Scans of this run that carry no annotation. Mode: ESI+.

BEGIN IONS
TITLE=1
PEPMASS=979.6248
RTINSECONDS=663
191.1794 3
355.2632 3
365.2475 13
366.2509 3
383.2581 20
384.2619 5
415.2844 3
440.2800 9
441.2833 2
458.2901 21
459.2933 6
472.3062 4
490.3164 100
491.3198 30
492.3233 6
979.6277 2
END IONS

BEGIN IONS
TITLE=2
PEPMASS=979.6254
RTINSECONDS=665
191.1791 3
355.2635 4
365.2475 16
366.2507 4
383.2581 25
384.2614 6
415.2847 3
422.2695 2
440.2798 10
441.2828 3
458.2902 25
459.2932 7
472.3064 5
490.3161 100
491.3194 30
492.3220 5
979.6283 2
END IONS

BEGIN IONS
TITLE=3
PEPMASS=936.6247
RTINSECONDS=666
191.1783 3
355.2638 3
365.2466 19
366.2509 4
382.2737 10
383.2581 18
384.2607 5
415.2835 3
440.2787 10
441.2823 3
446.3259 15
447.3304 4
458.2895 18
459.2939 4
472.3049 5
490.3158 100
491.3195 31
492.3226 6
494.2874 3
END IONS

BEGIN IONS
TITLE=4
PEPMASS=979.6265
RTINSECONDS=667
191.1794 3
355.2613 4
365.2485 11
366.2519 3
383.2583 19
384.2614 5
415.2845 3
422.2695 2
440.2795 10
441.2823 3
446.3253 3
458.2901 22
459.2938 6
460.3020 2
472.3067 6
486.3218 2
490.3164 100
491.3203 30
492.3224 5
494.2902 3
504.3327 3
END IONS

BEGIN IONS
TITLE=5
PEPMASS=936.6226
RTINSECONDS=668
191.1792 3
355.2632 3
365.2474 17
366.2494 5
382.2734 8
383.2585 19
384.2614 5
415.2857 3
440.2795 10
441.2819 3
446.3263 10
447.3311 3
458.2896 19
459.2932 5
460.3044 3
472.3049 4
490.3157 100
491.3192 28
492.3231 6
494.2879 5
504.3308 4
END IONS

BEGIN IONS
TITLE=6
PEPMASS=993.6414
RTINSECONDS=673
191.1787 3
355.2622 3
365.2469 13
366.2506 3
383.2578 16
384.2622 4
440.2791 100
441.2822 29
442.2869 5
454.2956 4
458.2899 20
459.2934 5
460.3040 4
472.3057 7
486.3214 8
490.3159 81
491.3192 24
492.3226 4
504.3314 82
505.3344 24
506.3378 5
993.6409 3
END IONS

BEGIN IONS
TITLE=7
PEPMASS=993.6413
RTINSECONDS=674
365.2476 15
366.2505 4
383.2580 20
384.2613 5
440.2794 89
441.2828 27
442.2868 5
454.2955 13
455.2974 4
458.2899 20
459.2937 5
460.3050 6
472.3060 10
486.3211 25
487.3260 8
490.3160 100
491.3188 27
492.3227 5
494.2878 7
504.3313 100
505.3348 32
506.3365 6
END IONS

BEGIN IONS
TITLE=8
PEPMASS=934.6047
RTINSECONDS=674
191.1794 3
355.2633 4
365.2474 14
366.2511 3
367.2641 2
383.2580 21
384.2617 4
415.2849 3
440.2791 10
441.2838 3
445.2940 3
458.2900 21
459.2937 6
460.3044 4
472.3059 5
490.3157 100
491.3192 29
492.3229 5
494.2864 4
504.3322 11
505.3362 3
END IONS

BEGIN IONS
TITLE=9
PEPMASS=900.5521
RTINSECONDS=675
383.2569 1
455.2778 1
460.3057 1
467.2740 1
468.3434 2
490.3173 1
856.5651 1
900.5521 100
END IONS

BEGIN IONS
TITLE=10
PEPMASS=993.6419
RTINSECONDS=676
365.2478 14
366.2516 4
383.2575 19
384.2603 5
440.2792 43
441.2823 12
454.2946 17
455.2989 5
458.2899 21
459.2933 6
460.3049 7
470.3257 5
472.3050 10
486.3202 35
487.3242 10
490.3158 100
491.3191 31
492.3235 7
494.2877 14
504.3311 71
505.3346 24
506.3387 4
END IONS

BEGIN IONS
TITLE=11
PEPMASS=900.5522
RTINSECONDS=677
455.2762 1
460.3043 1
467.2754 1
468.3442 1
472.3053 1
856.5616 1
857.5675 1
900.5516 100
END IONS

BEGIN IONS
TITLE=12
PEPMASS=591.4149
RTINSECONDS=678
184.0724 4
191.1795 2
422.3042 2
440.3152 100
441.3187 30
442.3221 5
470.3257 20
471.3294 7
END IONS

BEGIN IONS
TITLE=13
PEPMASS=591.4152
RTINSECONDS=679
184.0722 4
422.3048 2
440.3152 100
441.3186 30
442.3218 5
470.3262 20
471.3296 7
END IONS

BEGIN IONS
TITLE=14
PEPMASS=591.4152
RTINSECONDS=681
184.0731 4
440.3155 100
441.3189 29
442.3230 4
470.3262 18
471.3299 6
END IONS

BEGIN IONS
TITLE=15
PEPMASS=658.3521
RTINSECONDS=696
157.0425 4
171.0581 92
172.0605 7
173.0551 3
229.0633 3
379.1195 3
390.1120 4
391.1186 2
516.3220 9
517.3278 3
608.3157 47
609.3193 18
610.3176 5
626.3267 6
627.3299 3
640.3436 4
658.3524 100
END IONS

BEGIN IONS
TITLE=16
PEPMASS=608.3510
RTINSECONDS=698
129.0481 9
140.1181 8
141.0479 29
143.0626 13
184.0739 7
199.0537 9
362.2838 10
363.2903 6
504.3407 71
505.3435 26
506.3465 8
548.3306 37
549.3341 15
550.3381 5
608.3516 100
END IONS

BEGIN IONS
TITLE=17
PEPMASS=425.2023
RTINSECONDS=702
95.0850 2
99.0438 100
100.0475 5
135.1166 2
138.0547 4
164.0703 4
166.0862 5
178.0860 2
191.1785 3
192.1005 3
206.1174 3
220.0965 7
248.1465 4
270.1483 2
291.1890 14
292.1929 2
327.1656 30
328.1685 4
329.1625 9
408.2896 3
425.2022 57
END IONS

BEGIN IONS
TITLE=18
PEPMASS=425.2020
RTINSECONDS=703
99.0436 100
100.0471 5
138.0542 3
164.0699 3
166.0858 3
191.1787 4
206.1166 2
220.0963 6
248.1460 5
291.1884 12
292.1918 3
327.1649 32
328.1677 6
329.1622 9
408.2890 2
425.2016 54
END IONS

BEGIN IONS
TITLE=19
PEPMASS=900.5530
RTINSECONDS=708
384.2904 6
396.2897 3
444.3120 12
446.3264 5
456.3120 16
457.3124 4
466.2945 3
468.3094 4
900.5555 100
END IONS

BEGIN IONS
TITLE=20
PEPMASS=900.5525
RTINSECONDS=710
384.2896 4
396.2904 4
444.3113 10
446.3270 7
456.3113 31
457.3155 9
468.3108 3
900.5544 100
END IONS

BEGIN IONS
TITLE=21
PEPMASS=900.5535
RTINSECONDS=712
384.2889 4
426.3009 5
444.3112 6
446.3257 5
456.3109 27
457.3137 8
900.5528 100
END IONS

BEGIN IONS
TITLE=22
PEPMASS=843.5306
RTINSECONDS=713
843.5319 100
END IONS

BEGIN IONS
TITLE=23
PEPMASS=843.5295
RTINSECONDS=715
843.5322 100
END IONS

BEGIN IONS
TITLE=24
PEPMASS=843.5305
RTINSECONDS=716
444.3106 1
843.5312 100
END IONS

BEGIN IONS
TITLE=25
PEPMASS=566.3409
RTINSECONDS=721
141.0479 17
143.0627 10
191.1778 7
199.0530 7
426.2985 6
504.3406 19
522.3517 14
523.3520 6
548.3315 11
566.3406 100
END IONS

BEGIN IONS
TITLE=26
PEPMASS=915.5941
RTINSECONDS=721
422.2683 12
423.2724 3
446.3257 3
454.2951 8
455.2994 2
467.2762 5
469.2915 100
470.2951 28
471.2984 6
472.3047 2
514.3163 6
915.5902 8
END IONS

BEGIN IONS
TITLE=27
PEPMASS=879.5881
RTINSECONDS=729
191.1785 5
446.3255 4
673.3851 8
843.5656 6
861.5782 14
862.5834 8
879.5891 100
END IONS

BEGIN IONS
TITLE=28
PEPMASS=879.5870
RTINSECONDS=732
191.1790 4
673.3852 8
674.3896 4
843.5670 7
844.5729 3
861.5803 12
862.5822 8
879.5901 100
END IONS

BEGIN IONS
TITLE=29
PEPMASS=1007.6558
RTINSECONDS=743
104.1060 3
184.0732 3
422.2678 16
423.2715 4
436.2833 34
437.2868 9
454.2939 12
455.2984 4
468.3104 15
469.3134 4
504.3307 100
505.3339 31
506.3364 6
508.3032 3
526.3143 2
538.3857 7
539.3889 3
END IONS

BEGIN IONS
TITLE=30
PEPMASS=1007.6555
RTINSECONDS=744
284.1271 2
422.2680 38
423.2713 11
424.2748 2
436.2836 18
437.2872 5
454.2945 18
455.2977 5
468.3102 8
469.3139 2
504.3307 100
505.3342 31
506.3376 5
508.3026 3
538.3871 4
END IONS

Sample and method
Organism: Hyrtios (sponge)
Preparation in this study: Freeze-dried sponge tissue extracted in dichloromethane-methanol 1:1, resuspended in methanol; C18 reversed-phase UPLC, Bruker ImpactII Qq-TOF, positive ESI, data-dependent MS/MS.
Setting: Solomon Islands
Material: frozen sponge tissue
Method: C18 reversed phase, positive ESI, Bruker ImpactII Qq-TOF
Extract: dichloromethane-methanol (1:1)
Dataset: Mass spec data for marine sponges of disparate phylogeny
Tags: Marine sponge, Natural products
MassIVE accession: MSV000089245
